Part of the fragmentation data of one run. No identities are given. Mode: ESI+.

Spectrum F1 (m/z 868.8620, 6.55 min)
Product m/z	105.069	107.084	109.102	117.071	119.081	121.101	129.073	131.087	143.089	145.098	147.116	157.110	171.117	183.121
Int.	999	444	607	735	704	392	559	902	409	396	321	317	352	317

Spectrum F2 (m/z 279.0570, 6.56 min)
Product m/z	115.057	128.062	129.066	133.024	139.062	141.072	145.021	151.055	152.066	153.066	157.018	170.035	171.037	183.038
Int.	328	999	420	359	244	244	210	313	785	439	255	416	343	511

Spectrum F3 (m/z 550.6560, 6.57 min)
Product m/z	105.073	131.073	148.123	159.083	170.192	201.142	218.192	269.124	296.341	297.338	298.348	299.360	358.135	406.226
Int.	62	45	45	70	52	47	45	40	115	52	999	180	65	42

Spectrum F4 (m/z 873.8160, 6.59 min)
Product m/z	105.073	109.102	117.067	119.081	123.125	129.068	131.087	133.102	158.965	169.102	461.245	533.254	534.266	594.285
Int.	627	992	400	565	420	310	489	344	386	317	393	579	999	413

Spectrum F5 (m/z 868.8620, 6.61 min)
Product m/z	105.069	109.100	117.067	119.083	121.104	129.068	131.087	133.105	145.100	147.116	159.122	201.163	533.273	593.267
Int.	950	906	573	923	449	497	999	417	475	457	329	373	488	435

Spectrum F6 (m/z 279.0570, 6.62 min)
Product m/z	106.070	107.005	115.052	127.054	128.062	133.020	141.074	152.063	153.066	157.028	169.030	170.027	171.031	183.032
Int.	206	321	420	324	704	299	236	999	653	195	221	417	560	310

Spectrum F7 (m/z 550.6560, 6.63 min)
Product m/z	131.080	147.079	148.110	149.135	181.839	184.114	200.232	283.104	296.337	297.338	298.348	299.349	300.366	418.207
Int.	72	59	68	131	80	165	89	55	114	174	999	245	72	89

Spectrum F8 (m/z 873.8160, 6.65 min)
Product m/z	105.069	109.102	117.069	119.090	129.068	131.085	133.102	460.217	461.232	462.239	533.245	534.257	593.277	594.280
Int.	391	693	333	333	338	418	307	470	423	349	439	999	360	518

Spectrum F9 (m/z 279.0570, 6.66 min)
Product m/z	106.061	107.012	115.057	127.056	128.062	129.071	133.022	139.052	151.053	152.063	153.064	170.024	171.031	183.041
Int.	175	216	370	216	916	233	316	216	375	999	262	479	404	558

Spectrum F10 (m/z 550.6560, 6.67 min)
Product m/z	105.069	107.962	128.071	141.067	146.105	169.099	171.130	229.202	240.131	296.337	297.338	298.348	299.356	550.649
Int.	143	88	83	199	88	88	88	162	92	305	139	999	421	148

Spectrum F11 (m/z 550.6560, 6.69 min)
Product m/z	105.071	107.075	107.962	125.942	128.154	158.096	193.017	296.326	298.345	299.345	318.237	334.077	408.208	445.177
Int.	61	58	58	61	58	51	64	240	999	318	61	71	112	68

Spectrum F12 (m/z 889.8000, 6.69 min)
Product m/z	107.966	123.948	476.244	477.227	478.229	485.212	487.215	503.265	504.252	532.263	537.240	549.234	551.259	610.272
Int.	353	174	244	179	212	223	299	331	999	168	168	195	304	304

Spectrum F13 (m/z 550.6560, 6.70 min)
Product m/z	105.073	117.078	159.091	170.093	173.114	179.079	233.031	296.330	297.345	298.341	299.345	352.412	357.751	391.075
Int.	97	76	76	76	72	80	93	203	106	999	216	85	85	85

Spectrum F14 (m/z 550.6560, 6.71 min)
Product m/z	119.088	130.063	137.131	182.106	199.102	274.251	296.333	297.335	298.348	299.345	300.348	428.178	464.441	503.292
Int.	76	76	60	66	66	60	163	80	999	232	80	53	86	60

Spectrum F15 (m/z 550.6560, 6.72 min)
Product m/z	105.075	106.082	107.966	110.101	181.116	193.022	227.989	296.337	297.342	298.345	299.370	417.203	477.254	508.488
Int.	92	143	149	149	108	246	92	251	133	999	195	123	97	97

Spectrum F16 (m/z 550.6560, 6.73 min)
Product m/z	105.067	107.964	119.090	120.084	128.062	209.131	271.253	288.740	296.323	297.338	298.348	299.349	337.155	355.102
Int.	113	137	122	211	127	83	113	132	304	93	999	441	88	118

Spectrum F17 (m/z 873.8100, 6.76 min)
Product m/z	107.971	117.069	123.116	131.087	433.227	459.226	460.217	461.223	462.248	533.245	534.261	535.279	593.262	594.285
Int.	168	196	146	226	165	231	387	377	174	690	999	274	479	670

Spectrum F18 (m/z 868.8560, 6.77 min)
Product m/z	105.067	109.102	117.065	119.088	129.066	131.085	133.098	143.084	145.098	155.083	459.213	460.213	533.240	593.267
Int.	511	566	524	563	301	497	260	204	414	262	240	265	999	508

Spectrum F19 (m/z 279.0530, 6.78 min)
Product m/z	107.012	115.050	128.062	129.066	133.024	139.055	151.048	152.060	153.069	157.018	170.027	171.037	183.035	201.047
Int.	280	429	616	227	257	174	131	999	389	204	315	149	197	146

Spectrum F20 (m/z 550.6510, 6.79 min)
Product m/z	107.964	109.098	117.071	149.030	213.004	214.011	257.229	282.261	296.337	298.345	299.335	300.355	337.125	402.187
Int.	54	51	51	59	54	48	54	107	86	999	137	54	56	62

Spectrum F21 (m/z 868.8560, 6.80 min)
Product m/z	105.069	109.102	117.071	119.083	129.068	131.082	133.102	143.081	145.098	157.095	159.117	459.213	533.245	593.287
Int.	418	303	347	323	193	349	267	290	214	202	241	295	999	357

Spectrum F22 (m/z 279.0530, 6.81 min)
Product m/z	106.063	107.005	115.057	127.054	128.062	129.061	133.022	152.063	153.069	154.073	157.023	170.024	171.031	183.041
Int.	280	355	470	245	766	367	553	999	545	340	229	245	332	241

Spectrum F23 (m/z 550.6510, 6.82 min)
Product m/z	105.065	107.964	121.104	123.120	179.076	189.041	213.019	294.224	296.333	298.341	299.338	389.171	446.197	464.216
Int.	41	38	44	56	49	69	64	44	113	999	218	46	41	54

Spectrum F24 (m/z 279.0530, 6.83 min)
Product m/z	107.005	115.061	127.059	128.064	133.024	134.022	141.072	152.058	153.064	154.078	157.025	170.035	171.031	183.030
Int.	360	377	442	999	558	193	326	918	806	249	369	459	382	197

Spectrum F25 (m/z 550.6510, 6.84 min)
Product m/z	107.966	123.118	127.066	135.002	139.134	202.142	272.245	296.316	297.328	298.341	299.345	300.341	315.706	420.192
Int.	171	92	134	167	105	92	92	192	105	999	313	105	84	171

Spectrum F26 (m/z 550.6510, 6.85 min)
Product m/z	107.082	107.973	115.048	123.116	128.068	135.064	142.158	155.078	283.228	296.337	298.341	299.360	300.366	506.488
Int.	55	55	58	52	67	58	58	49	61	150	999	193	55	67

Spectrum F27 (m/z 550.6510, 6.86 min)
Product m/z	107.966	125.097	143.839	155.078	275.143	283.231	284.272	296.344	297.338	298.348	299.353	300.079	300.362	438.429
Int.	104	72	79	75	75	118	122	122	104	999	265	90	68	104

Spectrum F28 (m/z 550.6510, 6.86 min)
Product m/z	107.088	123.939	164.872	268.021	270.153	293.943	296.333	297.882	298.345	299.345	313.796	380.426	402.183	418.190
Int.	112	67	78	71	89	63	186	60	999	198	104	67	104	93

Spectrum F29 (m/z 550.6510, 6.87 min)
Product m/z	100.116	128.145	134.091	150.024	166.083	185.109	215.021	255.287	296.330	298.337	299.353	381.448	408.444	550.644
Int.	74	119	74	66	70	66	82	70	230	999	358	90	74	136

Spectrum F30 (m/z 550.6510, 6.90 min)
Product m/z	107.977	142.160	153.089	156.954	158.096	218.114	227.097	279.107	296.344	297.292	298.341	299.345	316.168	390.173
Int.	109	83	98	90	87	72	87	90	143	94	999	260	68	90

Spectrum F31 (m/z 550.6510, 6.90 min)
Product m/z	107.964	117.065	133.098	147.076	157.107	175.023	177.015	282.295	296.333	297.335	298.345	299.360	300.345	550.649
Int.	95	83	67	111	79	67	67	71	190	63	999	242	119	91

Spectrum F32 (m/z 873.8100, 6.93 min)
Product m/z	109.100	447.217	459.208	460.217	461.236	462.243	505.231	506.239	533.250	534.257	535.250	593.262	594.275	595.278
Int.	65	46	114	239	247	127	71	79	577	999	144	324	553	85

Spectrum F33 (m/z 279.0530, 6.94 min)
Product m/z	107.005	115.048	127.052	128.059	129.061	133.022	141.069	151.053	152.060	153.071	154.081	157.015	170.027	183.035
Int.	361	387	233	871	241	438	255	288	999	813	288	288	251	233

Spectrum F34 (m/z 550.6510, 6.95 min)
Product m/z	105.067	107.962	153.094	165.011	213.165	268.098	296.337	297.324	298.352	299.363	300.359	332.162	365.127	378.186
Int.	56	77	70	63	84	63	185	80	999	241	80	63	56	73

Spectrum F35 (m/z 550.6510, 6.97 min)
Product m/z	109.092	133.017	135.112	200.797	219.075	225.082	252.044	283.138	296.326	297.349	298.345	299.363	300.348	307.823
Int.	59	81	66	66	55	62	55	62	323	143	999	180	66	77

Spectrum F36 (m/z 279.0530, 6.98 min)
Product m/z	102.046	107.001	115.048	127.049	128.062	129.066	133.020	151.055	152.060	153.071	157.018	170.024	171.034	183.035
Int.	168	313	316	211	555	226	245	158	999	453	155	273	208	267

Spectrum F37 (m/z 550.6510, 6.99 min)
Product m/z	107.088	107.964	109.102	131.094	135.081	241.118	255.221	296.316	298.352	299.349	300.352	368.324	406.717	534.602
Int.	114	129	125	91	64	76	72	174	999	363	117	64	98	68

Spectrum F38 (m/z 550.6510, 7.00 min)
Product m/z	135.119	155.088	159.117	167.083	197.149	212.243	213.022	249.174	258.129	296.326	297.328	298.341	299.356	444.189
Int.	83	46	46	46	43	52	60	54	43	209	77	999	183	86

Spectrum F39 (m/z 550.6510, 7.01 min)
Product m/z	107.966	122.071	135.114	159.114	213.025	227.082	296.326	298.345	299.353	300.355	422.460	436.482	502.912	550.644
Int.	47	39	44	60	47	49	70	999	247	104	49	42	62	68

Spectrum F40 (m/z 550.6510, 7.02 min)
Product m/z	107.964	109.102	117.076	123.118	131.087	187.113	190.154	294.066	296.326	298.345	299.353	321.208	335.702	403.201
Int.	78	102	70	78	86	106	74	78	266	999	500	119	201	74

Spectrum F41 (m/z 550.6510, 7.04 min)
Product m/z	107.082	109.094	114.126	147.136	158.970	159.117	183.107	184.895	204.101	296.319	298.345	299.345	433.201	533.302
Int.	74	50	61	50	54	91	67	67	124	121	999	222	57	91

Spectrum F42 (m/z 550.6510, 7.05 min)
Product m/z	107.052	130.079	131.075	149.090	152.960	154.963	182.200	210.126	296.333	297.324	298.341	299.353	405.204	417.011
Int.	67	67	67	87	71	59	67	63	130	145	999	283	94	102

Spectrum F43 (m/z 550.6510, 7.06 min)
Product m/z	105.069	114.134	117.067	130.075	142.075	146.075	156.175	201.044	259.126	296.330	297.335	298.348	299.356	360.108
Int.	84	47	47	50	42	59	47	42	45	268	98	999	173	100

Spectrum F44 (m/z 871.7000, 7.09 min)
Product m/z	459.217	460.222	461.232	505.227	533.254	534.261	592.266	593.277	594.275
Int.	101	131	104	25	999	183	51	421	75

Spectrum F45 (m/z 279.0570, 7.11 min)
Product m/z	107.003	115.054	127.052	128.064	129.068	133.017	139.055	152.063	153.066	157.018	170.037	171.039	173.055	183.035
Int.	224	551	208	855	364	460	232	999	607	284	420	236	208	607

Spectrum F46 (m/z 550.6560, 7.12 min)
Product m/z	107.966	109.100	111.077	115.133	121.106	127.061	135.007	141.072	235.116	296.326	298.348	299.356	324.126	360.349
Int.	45	72	53	53	77	61	59	48	51	176	999	208	43	45

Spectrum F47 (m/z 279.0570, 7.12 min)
Product m/z	107.003	115.057	127.059	128.059	129.071	133.022	139.055	152.063	153.074	154.078	157.023	170.029	171.034	183.035
Int.	214	379	188	692	198	247	211	999	478	221	307	313	185	310

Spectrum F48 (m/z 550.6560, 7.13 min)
Product m/z	105.075	107.968	123.107	128.066	131.080	155.096	159.127	247.128	275.170	296.333	297.338	298.348	299.349	366.426
Int.	76	66	55	52	66	76	55	52	62	200	138	999	156	55

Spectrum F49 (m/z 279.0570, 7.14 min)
Product m/z	107.005	115.050	127.049	128.059	129.068	133.015	139.052	152.060	153.066	154.078	157.023	170.027	171.034	183.038
Int.	322	425	256	814	268	315	201	999	708	228	252	606	303	268

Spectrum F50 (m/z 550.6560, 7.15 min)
Product m/z	105.067	107.971	114.890	122.096	160.032	296.326	298.348	299.349	300.362	304.119	380.374	422.410	478.238	536.178
Int.	54	64	57	82	57	185	999	278	132	50	50	61	93	54

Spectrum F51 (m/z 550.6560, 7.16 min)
Product m/z	105.031	170.099	170.200	177.020	181.094	221.131	227.026	231.092	248.822	251.064	254.212	296.337	298.352	299.356
Int.	66	63	56	59	94	73	59	63	59	63	59	306	999	230

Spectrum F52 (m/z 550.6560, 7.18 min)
Product m/z	142.167	162.902	168.148	175.101	184.227	213.150	296.341	298.203	298.345	299.345	300.352	362.196	382.192	390.173
Int.	40	39	42	40	48	50	106	37	999	152	42	48	46	52

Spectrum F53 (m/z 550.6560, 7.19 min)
Product m/z	103.061	107.041	107.966	133.001	184.886	211.070	296.341	298.157	298.345	299.349	300.352	327.091	432.193	513.001
Int.	60	60	123	81	74	60	207	95	999	158	60	109	60	60

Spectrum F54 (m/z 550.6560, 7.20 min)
Product m/z	107.084	115.052	160.037	174.139	282.306	296.319	297.363	298.352	299.356	300.348	318.095	326.381	415.512	432.231
Int.	90	70	70	70	86	181	152	999	243	58	58	111	70	70

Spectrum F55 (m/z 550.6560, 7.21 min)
Product m/z	105.065	107.086	124.121	153.066	194.955	215.162	233.103	268.984	296.330	297.345	298.348	299.353	327.076	465.310
Int.	97	71	88	71	71	93	71	102	367	71	999	380	80	88

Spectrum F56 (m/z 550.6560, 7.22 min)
Product m/z	125.026	191.058	194.966	196.988	226.256	292.125	296.316	297.335	298.069	298.345	299.360	403.205	413.142	495.474
Int.	33	47	61	58	66	50	141	55	39	999	172	44	44	44

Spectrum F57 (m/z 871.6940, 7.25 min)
Product m/z	459.217	460.222	461.236	505.231	533.254	534.261	592.271	593.272	594.275
Int.	103	121	108	24	999	177	60	426	79

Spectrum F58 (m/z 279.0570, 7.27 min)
Product m/z	107.005	115.048	128.064	129.066	133.020	141.067	151.060	152.063	153.069	154.068	157.025	170.037	171.045	183.035
Int.	206	327	447	162	254	165	243	999	561	142	181	268	179	246

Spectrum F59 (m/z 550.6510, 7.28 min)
Product m/z	121.101	170.195	219.873	237.071	247.005	296.326	297.349	298.348	299.338	311.250	327.080	380.430	394.445	475.236
Int.	50	50	54	57	61	86	54	999	226	54	86	75	86	68

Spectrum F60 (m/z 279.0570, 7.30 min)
Product m/z	106.999	115.054	128.064	129.066	133.020	151.058	152.063	153.066	154.073	157.025	170.032	171.034	183.038	184.044
Int.	210	370	451	184	327	136	999	299	216	170	203	380	186	150

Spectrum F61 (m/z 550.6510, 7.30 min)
Product m/z	107.968	133.102	142.153	235.103	249.081	267.285	296.330	297.320	298.341	299.353	360.124	373.174	415.300	550.644
Int.	66	66	70	74	153	116	256	95	999	289	74	87	74	132

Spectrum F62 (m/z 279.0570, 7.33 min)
Product m/z	115.061	127.056	128.062	129.068	133.020	139.055	151.055	152.066	153.069	154.073	157.020	170.032	171.034	183.041
Int.	436	280	959	451	476	252	216	999	835	448	460	751	404	284

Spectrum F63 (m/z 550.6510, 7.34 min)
Product m/z	105.075	107.092	117.073	121.104	135.000	184.881	196.977	296.330	298.345	299.356	394.087	440.196	453.339	466.290
Int.	110	73	95	77	73	70	84	66	999	172	62	102	62	102

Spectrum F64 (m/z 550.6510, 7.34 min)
Product m/z	101.056	105.069	113.888	114.130	115.061	122.099	123.077	133.105	184.202	296.319	297.338	298.341	299.349	408.920
Int.	63	67	67	60	57	60	67	57	87	124	74	999	200	70

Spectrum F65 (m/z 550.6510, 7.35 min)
Product m/z	107.975	127.077	133.088	170.189	225.156	249.084	296.330	297.338	298.341	299.349	310.305	374.305	415.183	437.162
Int.	120	80	80	75	80	95	190	125	999	330	105	95	95	90

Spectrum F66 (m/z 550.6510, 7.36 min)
Product m/z	107.088	123.127	211.061	213.013	229.084	279.049	296.326	297.324	298.345	299.349	300.348	327.084	328.072	518.563
Int.	82	120	51	57	51	67	130	67	999	257	67	92	70	60

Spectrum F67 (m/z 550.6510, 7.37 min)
Product m/z	107.088	109.096	115.059	121.104	141.072	144.047	213.999	296.337	297.349	298.345	299.349	327.061	360.155	437.158
Int.	49	73	52	44	52	44	58	212	55	999	253	58	52	87

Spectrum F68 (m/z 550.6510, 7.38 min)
Product m/z	107.077	109.102	121.027	170.093	209.095	215.021	296.326	298.348	299.349	300.341	327.087	361.126	448.217	450.490
Int.	71	55	58	58	47	50	126	999	166	71	71	47	45	45

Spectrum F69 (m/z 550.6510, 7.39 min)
Product m/z	107.090	107.962	122.108	134.010	153.056	293.968	296.108	296.330	297.342	298.341	299.349	324.281	328.065	382.352
Int.	81	68	103	58	61	49	52	233	65	999	233	65	55	84

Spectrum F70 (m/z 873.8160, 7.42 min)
Product m/z	105.067	109.096	123.114	459.204	460.222	461.236	462.239	474.237	533.245	534.257	535.255	593.272	594.270	595.278
Int.	106	90	93	163	373	260	226	84	563	999	162	519	603	108

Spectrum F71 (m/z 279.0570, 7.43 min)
Product m/z	107.005	115.050	127.059	128.064	129.073	133.022	151.048	152.060	153.066	154.078	157.020	170.037	171.037	183.035
Int.	376	409	206	450	277	581	206	999	560	230	286	343	280	316

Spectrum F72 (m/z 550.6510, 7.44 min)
Product m/z	100.112	112.000	166.088	168.177	197.112	254.170	274.268	282.323	296.323	298.341	299.345	327.080	433.257	490.069
Int.	80	85	94	85	85	118	80	80	288	999	269	104	99	80

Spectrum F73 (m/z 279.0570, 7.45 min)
Product m/z	115.052	127.052	128.064	129.071	133.017	145.019	151.053	152.058	153.074	154.081	157.020	170.032	171.031	183.041
Int.	379	194	703	265	364	199	182	999	455	276	248	307	270	196

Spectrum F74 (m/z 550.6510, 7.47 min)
Product m/z	106.906	107.966	151.045	153.071	207.023	230.107	296.337	297.328	298.348	299.349	327.084	328.080	451.507	550.644
Int.	60	67	77	256	63	67	280	83	999	286	216	80	240	273

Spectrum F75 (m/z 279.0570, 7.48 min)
Product m/z	107.003	115.057	127.059	128.062	129.068	133.020	139.057	152.060	153.066	154.081	157.020	170.027	171.034	183.041
Int.	265	460	202	908	331	428	209	999	762	240	275	393	477	480

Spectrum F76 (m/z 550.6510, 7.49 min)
Product m/z	106.070	107.082	107.956	152.063	215.024	233.034	267.844	296.326	298.345	299.349	327.065	328.095	422.498	450.494
Int.	59	63	71	79	91	103	111	233	999	237	170	146	79	67

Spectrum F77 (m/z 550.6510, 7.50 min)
Product m/z	107.082	107.971	148.095	152.060	156.186	215.024	251.048	296.333	297.335	298.348	299.360	300.359	327.080	550.644
Int.	153	58	105	113	76	138	94	196	124	999	323	84	116	171

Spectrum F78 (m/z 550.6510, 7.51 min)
Product m/z	107.964	119.090	122.056	133.105	152.058	169.142	170.112	228.088	296.330	297.338	298.352	299.342	327.084	328.280
Int.	124	99	70	106	113	73	70	80	315	124	999	212	157	99

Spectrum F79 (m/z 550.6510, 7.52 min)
Product m/z	107.086	107.973	152.058	153.069	154.075	169.060	233.059	251.045	296.333	297.335	298.352	299.345	327.080	328.087
Int.	75	166	112	187	100	120	87	100	265	87	999	265	245	83

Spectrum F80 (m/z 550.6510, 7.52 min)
Product m/z	143.079	145.103	147.116	149.030	152.063	175.069	180.096	215.036	296.337	298.341	299.349	327.087	380.422	438.502
Int.	120	98	89	183	143	85	98	98	165	999	308	219	120	94

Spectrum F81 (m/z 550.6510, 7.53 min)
Product m/z	107.966	109.100	132.103	143.150	152.053	153.069	215.024	251.051	296.330	298.345	299.363	327.087	328.076	550.649
Int.	67	67	119	101	116	86	164	160	216	999	332	149	67	145

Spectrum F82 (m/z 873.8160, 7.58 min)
Product m/z	105.071	109.105	117.067	119.088	131.085	150.141	158.965	461.228	462.234	533.269	534.257	535.260	593.257	594.280
Int.	285	374	394	367	258	313	428	578	251	537	999	299	482	544

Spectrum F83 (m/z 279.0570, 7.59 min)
Product m/z	107.003	115.052	127.054	128.062	133.024	139.055	151.060	152.060	153.069	154.075	157.028	170.024	171.037	183.035
Int.	240	222	156	462	280	185	222	999	514	162	144	234	344	208

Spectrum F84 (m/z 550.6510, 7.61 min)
Product m/z	107.964	119.086	132.103	149.018	196.202	251.048	296.337	297.342	298.352	299.367	325.166	327.076	328.076	408.452
Int.	69	55	39	44	55	92	140	64	999	106	41	106	39	44

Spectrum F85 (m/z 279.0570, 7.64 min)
Product m/z	107.007	115.059	127.054	128.059	129.068	133.022	145.021	151.050	152.063	153.066	157.015	170.027	171.034	183.035
Int.	263	252	241	730	266	389	157	238	999	663	227	207	260	515

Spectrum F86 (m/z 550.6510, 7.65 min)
Product m/z	107.088	107.971	119.081	147.116	223.067	233.034	251.045	279.805	296.330	297.335	298.345	299.356	300.352	385.041
Int.	70	109	70	78	74	91	143	104	104	174	999	204	74	82

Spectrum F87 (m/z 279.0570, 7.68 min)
Product m/z	107.005	115.054	127.049	128.064	129.071	133.022	145.021	151.048	152.063	153.064	157.018	170.029	171.034	183.038
Int.	246	411	225	718	243	478	208	183	999	946	274	408	320	387

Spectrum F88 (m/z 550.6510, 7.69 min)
Product m/z	104.063	107.077	143.081	156.178	169.097	173.117	294.241	296.330	297.328	298.345	299.360	307.809	326.366	423.306
Int.	45	55	53	50	89	60	58	187	63	999	168	74	55	53

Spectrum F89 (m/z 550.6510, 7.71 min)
Product m/z	107.088	107.971	109.096	140.065	194.070	222.127	233.981	296.326	298.352	299.360	309.059	327.073	328.076	465.540
Int.	85	70	77	52	59	103	48	210	999	251	92	66	63	59

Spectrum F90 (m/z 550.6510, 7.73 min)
Product m/z	107.084	114.126	123.102	143.081	163.009	173.861	174.004	182.958	296.330	298.345	299.342	327.080	360.427	362.847
Int.	57	110	72	83	72	64	64	72	242	999	98	91	129	61

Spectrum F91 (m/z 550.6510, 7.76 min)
Product m/z	107.971	123.120	128.064	133.105	149.020	170.109	196.113	196.988	221.061	294.231	296.323	297.306	298.341	299.363
Int.	91	116	116	111	111	107	169	95	111	140	198	132	999	206

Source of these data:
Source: Gambierdiscus balechii
Sample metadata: strain: Gtox112513; material: dinoflagellate cell extract; method: DDA UPLC-HRMS/MS
Dataset: Global mass spectrometric analysis reveals chemical diversity of secondary metabolites and 44-methylgambierone production in Philippine Gambierdiscus strains
